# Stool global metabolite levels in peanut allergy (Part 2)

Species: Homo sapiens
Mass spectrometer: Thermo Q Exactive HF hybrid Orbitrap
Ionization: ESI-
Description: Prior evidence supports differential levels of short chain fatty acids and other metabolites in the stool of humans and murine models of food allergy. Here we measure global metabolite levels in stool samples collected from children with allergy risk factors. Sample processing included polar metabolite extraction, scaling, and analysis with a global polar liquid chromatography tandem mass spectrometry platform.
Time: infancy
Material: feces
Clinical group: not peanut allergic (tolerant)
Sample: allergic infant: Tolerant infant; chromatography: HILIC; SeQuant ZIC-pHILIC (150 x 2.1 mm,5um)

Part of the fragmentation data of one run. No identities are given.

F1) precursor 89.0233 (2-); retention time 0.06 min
59.013,1
71.013,2
87.008,2
89.023,100

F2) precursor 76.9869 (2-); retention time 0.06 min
59.984,100
76.987,7

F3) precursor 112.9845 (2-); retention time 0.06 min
68.995,100
112.985,7

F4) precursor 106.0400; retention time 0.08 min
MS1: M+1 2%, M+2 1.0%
58.937,2
64.018,8
65.013,11
77.919,1
77.926,1
77.940,2
77.944,2
77.957,1
77.980,2
78.081,1
78.086,1
85.058,1
106.040,100

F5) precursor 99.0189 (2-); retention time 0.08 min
52.708,8
66.503,6
69.950,6
71.810,7
76.770,6
77.741,8
77.776,7
77.809,9
77.831,8
85.210,11
93.317,7
96.224,9
99.019,100
107.880,9
108.226,6

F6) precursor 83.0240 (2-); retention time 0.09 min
58.933,2
77.939,2
78.314,2
78.454,1
83.024,100
85.532,1
85.595,2
89.298,2
89.619,2
89.806,1
94.077,1
96.222,3

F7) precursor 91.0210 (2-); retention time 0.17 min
59.013,7
59.966,12
74.990,100
75.961,5
91.021,17
93.000,72

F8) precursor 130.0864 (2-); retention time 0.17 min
51.002,1
52.571,1
54.124,2
58.933,1
72.033,1
77.805,2
80.771,2
84.819,2
86.356,1
107.871,2
127.360,1
130.087,100
141.385,1

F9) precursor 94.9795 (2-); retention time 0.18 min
76.969,100
94.980,44

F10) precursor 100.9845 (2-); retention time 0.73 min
52.632,5
54.126,5
56.995,100
58.935,5
60.169,4
60.992,53
70.697,6
71.924,5
74.974,5
77.702,5
77.716,5
77.725,7
99.135,5
107.878,6

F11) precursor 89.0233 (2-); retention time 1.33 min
58.933,1
64.414,1
68.336,1
71.012,1
71.088,1
71.253,1
77.342,1
77.394,1
77.482,1
77.510,1
77.604,2
77.608,1
77.618,2
77.623,1
77.650,2
77.942,2
81.071,1
81.093,1
84.680,1
84.841,1
86.362,1
87.008,2
89.023,100
93.025,1
96.226,1
101.507,1
102.557,1
107.873,1

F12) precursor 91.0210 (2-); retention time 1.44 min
59.966,12
74.990,100
75.961,5
91.021,17
93.000,69

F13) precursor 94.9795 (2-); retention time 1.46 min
76.969,100
94.980,41

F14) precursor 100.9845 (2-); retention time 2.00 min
56.995,100
60.992,43
65.447,4
70.693,6
73.980,4
74.007,6
77.258,7
77.267,5
77.287,6
77.319,5
77.323,4
77.330,5
77.341,5
77.387,5
77.740,4
77.939,5
80.729,5
80.760,5
84.472,6
84.529,5
88.411,5
88.446,5
89.102,4
92.722,5
97.284,4
97.400,5
107.518,5
107.875,4

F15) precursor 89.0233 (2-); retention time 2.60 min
54.353,1
57.439,1
58.937,2
70.140,1
70.594,2
70.638,1
70.712,1
70.716,1
71.013,2
72.097,2
73.521,1
73.759,1
80.478,1
80.492,2
86.366,2
89.023,100
92.234,2
96.943,2
101.666,2
107.884,2

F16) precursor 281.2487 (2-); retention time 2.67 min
96.959,5
98.955,1
281.249,100

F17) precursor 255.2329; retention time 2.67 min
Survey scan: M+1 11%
205.088,1
255.233,100

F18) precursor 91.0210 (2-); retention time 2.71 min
59.966,10
74.990,100
75.961,4
91.021,19
93.000,70

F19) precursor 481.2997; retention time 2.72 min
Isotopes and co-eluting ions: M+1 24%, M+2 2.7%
79.956,5
96.959,72
481.301,100

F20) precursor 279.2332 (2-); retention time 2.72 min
96.959,4
279.233,100

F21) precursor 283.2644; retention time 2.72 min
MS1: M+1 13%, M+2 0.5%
183.012,1
283.265,100

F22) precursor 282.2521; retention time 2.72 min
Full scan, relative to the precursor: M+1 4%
96.959,2
282.253,100

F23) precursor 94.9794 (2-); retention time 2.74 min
76.969,100
94.980,42

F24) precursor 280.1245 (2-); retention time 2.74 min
79.956,5
96.959,56
280.125,100

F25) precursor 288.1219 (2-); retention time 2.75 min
79.956,4
95.952,1
96.959,39
288.122,100
479.286,2

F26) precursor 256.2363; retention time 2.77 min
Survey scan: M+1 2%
96.959,1
256.237,100

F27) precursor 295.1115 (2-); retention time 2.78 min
79.956,6
96.959,58
295.111,100

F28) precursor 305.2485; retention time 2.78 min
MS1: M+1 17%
59.013,2
305.249,100

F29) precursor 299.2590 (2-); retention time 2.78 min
96.959,1
185.007,3
299.260,100

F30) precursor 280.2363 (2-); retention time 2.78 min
79.956,7
96.959,64
280.237,100

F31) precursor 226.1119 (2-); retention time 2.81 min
79.956,2
96.959,27
226.112,100
311.134,1
355.265,5

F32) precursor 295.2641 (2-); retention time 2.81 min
79.956,8
95.951,1
96.959,62
295.264,100

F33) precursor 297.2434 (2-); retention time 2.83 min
79.956,15
96.959,33
119.049,16
170.004,3
183.012,95
185.118,12
197.028,5
297.243,100

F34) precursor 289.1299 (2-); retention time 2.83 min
79.956,5
96.959,34
98.955,4
289.129,100
300.379,1
481.299,1

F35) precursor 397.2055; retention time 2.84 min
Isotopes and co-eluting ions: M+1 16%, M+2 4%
79.956,3
96.959,56
397.206,100

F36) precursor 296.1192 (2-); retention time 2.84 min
79.956,7
95.951,2
96.959,44
98.955,3
296.119,100

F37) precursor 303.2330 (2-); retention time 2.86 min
59.012,3
77.941,1
79.956,10
80.964,3
83.943,1
95.952,1
96.959,51
133.474,1
138.566,1
205.196,1
245.067,4
259.207,11
259.243,10
303.233,100

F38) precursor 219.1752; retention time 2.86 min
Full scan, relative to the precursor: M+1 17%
77.945,1
87.889,1
105.145,1
133.065,1
219.176,100

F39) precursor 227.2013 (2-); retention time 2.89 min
54.128,1
79.956,2
96.229,1
96.959,20
97.958,1
98.955,11
98.963,2
133.706,1
155.951,1
227.202,100

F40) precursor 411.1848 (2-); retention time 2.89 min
79.956,5
96.959,69
411.185,100

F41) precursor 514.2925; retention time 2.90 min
79.956,6
95.951,2
96.959,57
97.958,2
514.294,100

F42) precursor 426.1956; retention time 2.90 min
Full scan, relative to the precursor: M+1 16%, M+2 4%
79.956,28
80.964,6
96.959,1
106.980,6
124.007,2
192.033,1
262.112,6
426.197,100

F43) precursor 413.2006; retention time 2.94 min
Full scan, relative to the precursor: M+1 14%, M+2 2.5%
79.956,4
96.959,59
413.201,100

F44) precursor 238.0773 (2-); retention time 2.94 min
79.956,3
96.959,61
238.078,100
379.196,7

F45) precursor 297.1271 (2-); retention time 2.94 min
79.956,8
96.959,48
98.955,2
119.049,4
183.012,23
185.118,11
197.027,1
297.127,100

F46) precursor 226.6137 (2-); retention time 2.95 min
79.956,2
96.959,27
97.958,1
98.955,1
226.614,100
312.137,1
356.268,5

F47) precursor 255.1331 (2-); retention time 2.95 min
96.959,25
205.089,15
255.134,100

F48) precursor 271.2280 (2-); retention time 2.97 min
59.013,2
96.959,1
167.089,1
237.150,1
271.228,100

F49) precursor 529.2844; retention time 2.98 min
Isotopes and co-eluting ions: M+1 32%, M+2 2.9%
79.956,7
95.951,1
96.959,54
529.285,100

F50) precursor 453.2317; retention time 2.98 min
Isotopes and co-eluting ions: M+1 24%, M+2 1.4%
79.956,5
96.959,74
453.233,100

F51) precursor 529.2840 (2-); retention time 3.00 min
79.956,8
96.959,58
529.285,100
